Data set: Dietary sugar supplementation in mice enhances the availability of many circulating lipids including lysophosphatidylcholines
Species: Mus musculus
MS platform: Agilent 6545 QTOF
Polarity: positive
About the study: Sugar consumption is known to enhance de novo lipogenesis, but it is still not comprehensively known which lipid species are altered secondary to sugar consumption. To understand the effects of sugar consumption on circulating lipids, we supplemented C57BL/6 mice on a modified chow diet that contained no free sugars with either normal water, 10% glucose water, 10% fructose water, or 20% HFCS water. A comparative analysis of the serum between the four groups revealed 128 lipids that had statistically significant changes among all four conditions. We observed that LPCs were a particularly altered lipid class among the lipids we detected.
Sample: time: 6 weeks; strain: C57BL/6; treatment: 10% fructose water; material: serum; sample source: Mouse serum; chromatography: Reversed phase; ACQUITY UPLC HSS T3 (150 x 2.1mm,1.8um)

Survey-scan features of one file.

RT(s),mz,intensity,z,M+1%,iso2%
393,382.4,3.8e2,-,-,-
394,570.5,1.4e3,1,34,-
394,748.8,8.7e2,-,-,-
394,214.9,3.8e2,-,-,-
396,283.3,1.4e3,-,-,-
397,526.4,1.3e3,-,-,-
397,257.3,3.9e2,-,-,-
397,572.4,3.9e2,-,-,-
397,484.4,3.7e2,-,-,-
398,1166.7,4.0e2,-,-,-
398,528.4,3.6e2,-,-,-
399,588.8,3.8e2,-,-,-
399,283.3,1.4e3,-,-,-
399,440.4,4.7e2,-,-,-
400,526.4,1.5e3,1,36,-
400,610.8,4.1e2,-,-,-
403,293.3,6.9e2,-,-,-
403,184.1,6.2e2,-,-,-
403,440.4,5.7e2,-,-,-
404,792.8,7.6e2,-,-,-
405,483.4,4.9e2,-,-,-
406,748.8,8.2e2,-,-,-
406,864.5,3.9e2,-,-,-
406,528.9,3.8e2,-,-,-
406,716.4,3.5e2,-,-,-
407,482.4,1.7e3,-,-,-
408,412.2,4.0e2,-,-,-
408,321.2,6.3e2,-,-,-
408,892.5,3.6e2,-,-,-
409,498.3,9.5e2,-,-,-
409,214.9,3.4e2,-,-,-
411,512.3,5.4e2,-,-,-
411,411.2,1.5e3,-,-,-
411,748.8,7.7e2,-,-,-
415,892.5,3.5e2,-,-,-
416,438.4,1.1e3,1,27,-
416,528.9,3.8e2,-,-,-
417,748.8,8.2e2,-,-,-
417,239.1,4.0e2,-,-,-
418,257.3,3.6e2,-,-,-
419,462.8,3.8e2,-,-,-
421,650.4,2.6e3,1,36,-
421,748.8,8.9e2,-,-,-
421,394.4,6.1e2,-,-,-
421,407.4,3.8e2,-,-,-
422,484.4,4.0e2,-,-,-
422,512.3,3.7e2,-,-,-
422,672.4,3.5e2,-,-,-
423,482.3,7.9e2,-,-,-
423,498.3,5.3e2,-,-,-
423,341.3,4.3e2,-,-,-
424,236.9,4.4e2,-,-,-
424,411.2,8.4e2,-,-,-
424,195.1,4.2e2,-,-,-
425,412.9,4.5e2,-,-,-
426,864.5,3.8e2,-,-,-
427,716.4,3.7e2,-,-,-
427,908.6,3.8e2,-,-,-
429,300.3,3.8e2,-,-,-
430,184.1,4.8e2,-,-,-
431,547.4,3.9e2,-,-,-
432,528.9,3.8e2,-,-,-
433,546.4,1.1e3,-,-,-
433,352.3,1.1e3,1,30,-
433,372.4,6.3e2,-,-,-
433,722.3,4.9e2,-,-,-
434,374.3,4.2e2,-,-,-
434,374.4,5.0e2,-,-,-
435,439.4,5.9e2,-,-,-
435,1166.7,3.5e2,-,-,-
435,952.6,3.5e2,-,-,-
439,608.4,6.1e2,-,-,-
440,672.5,4.4e2,-,-,-
442,390.3,6.8e2,-,-,-
443,660.5,3.8e2,-,-,-
444,439.4,4.6e2,-,-,-
444,857.2,3.4e2,-,-,-
444,864.5,3.7e2,-,-,-
444,672.5,3.5e2,-,-,-
445,892.5,4.2e2,-,-,-
446,752.4,2.4e3,1,42,-
446,581.2,4.3e2,-,-,-
446,710.4,1.9e3,1,44,-
446,1290.6,7.7e2,1,77,-
446,835.3,6.9e2,-,-,-
446,813.3,4.2e2,-,-,-
446,952.6,3.5e2,-,-,-
447,918.6,1.5e3,1,62,-
447,1360.7,1.0e3,1,90,-
447,696.4,6.0e2,-,-,-
447,888.5,5.4e2,-,-,-
447,672.5,3.7e2,-,-,-
447,697.3,7.2e2,1,47,-
447,874.5,5.3e2,1,68,-
448,727.4,1.1e3,-,-,-
448,847.5,5.2e2,-,-,-
448,861.5,4.2e2,-,-,-
448,430.4,8.6e2,-,-,-
448,338.3,6.2e2,-,-,-
449,848.5,5.1e2,-,-,-
449,628.5,4.4e2,-,-,-
451,680.3,5.3e2,-,-,-
452,551.4,6.2e2,-,-,-
452,234.2,2.1e3,-,-,-
453,504.3,8.2e2,-,-,-
453,584.5,7.5e2,-,-,-
453,341.3,5.3e2,-,-,-
453,483.3,1.7e3,-,-,-
453,623.4,4.8e2,-,-,-
454,550.4,1.7e3,-,-,-
454,528.9,3.8e2,-,-,-
454,420.3,4.7e2,-,-,-
455,284.3,3.6e2,-,-,-
455,622.4,1.2e3,-,-,-
455,628.5,5.3e2,-,-,-
455,908.6,3.5e2,-,-,-
456,355.3,3.5e2,-,-,-
458,283.3,1.8e3,-,-,-
458,748.8,8.9e2,-,-,-
458,540.4,4.9e2,-,-,-
458,716.4,4.3e2,-,-,-
458,836.8,3.6e2,-,-,-
459,572.4,3.6e2,-,-,-
460,430.4,1.4e3,1,30,-
460,434.8,3.6e2,-,-,-
461,355.3,4.2e2,-,-,-
461,528.4,3.6e2,-,-,-
462,441.4,7.5e2,-,-,-
462,537.5,4.3e2,-,-,-
462,540.4,7.8e2,-,-,-
463,376.3,5.8e2,-,-,-
463,354.3,1.1e3,-,-,-
467,588.8,3.6e2,-,-,-
469,269.2,3.4e2,-,-,-
469,756.4,4.3e2,-,-,-
470,283.3,1.4e3,-,-,-
470,496.4,9.2e2,-,-,-
471,540.4,6.8e2,-,-,-
474,610.8,3.6e2,-,-,-
475,285.2,6.6e2,-,-,-
475,440.4,1.7e3,-,-,-
479,584.5,3.5e2,-,-,-
479,822.1,3.4e2,-,-,-
480,430.4,3.7e2,-,-,-
481,340.3,4.0e2,-,-,-
481,257.3,3.7e2,-,-,-
482,283.3,1.6e3,-,-,-
482,821.6,5.3e2,-,-,-
484,455.5,1.4e3,-,-,-
484,442.4,1.1e3,-,-,-
484,377.3,8.0e2,-,-,-
484,395.4,4.5e2,-,-,-
485,398.4,9.1e2,-,-,-
485,392.3,4.0e2,-,-,-
485,539.4,3.5e2,-,-,-
485,212.2,8.1e2,-,-,-
485,799.6,7.1e2,1,41,-
485,456.5,5.9e2,-,-,-
486,228.2,6.2e2,-,-,-
486,319.3,4.3e2,-,-,-
486,800.1,6.8e2,-,-,-
487,672.4,3.4e2,-,-,-
487,484.4,3.4e2,-,-,-
488,610.8,3.4e2,-,-,-
489,778.0,9.4e2,-,-,-
489,452.4,7.1e2,-,-,-
490,524.4,5.3e2,-,-,-
490,540.4,5.2e2,-,-,-
490,1144.7,4.6e2,-,-,-
491,777.5,1.0e3,1,45,-
491,1166.7,3.7e2,-,-,-
491,1012.7,3.6e2,-,-,-
492,248.2,3.8e2,-,-,-
494,298.3,7.1e2,-,-,-
494,336.3,2.6e3,1,31,-
494,755.5,1.5e3,-,-,-
494,456.5,4.6e2,-,-,-
494,257.3,3.8e2,-,-,-
495,756.0,1.4e3,-,-,-
495,509.7,4.7e2,-,-,-
495,626.4,3.8e2,-,-,-
496,756.5,5.7e2,-,-,-
496,496.4,5.2e2,-,-,-
496,319.3,3.8e2,-,-,-
498,733.5,2.0e3,-,-,-
498,734.0,1.7e3,1,17,-
498,270.3,1.0e3,-,-,-
498,572.4,3.6e2,-,-,-
500,734.5,7.5e2,-,-,-
500,370.4,4.4e2,-,-,-
500,836.8,3.5e2,-,-,-
501,434.8,3.5e2,-,-,-
501,678.5,3.4e2,-,-,-
502,712.0,1.8e3,1,20,-
502,632.8,3.4e2,-,-,-
504,711.5,2.6e3,1,35,-
504,588.8,3.6e2,-,-,-
505,452.4,4.4e2,-,-,-
507,1166.7,3.6e2,-,-,-
508,690.0,2.6e3,1,14,-
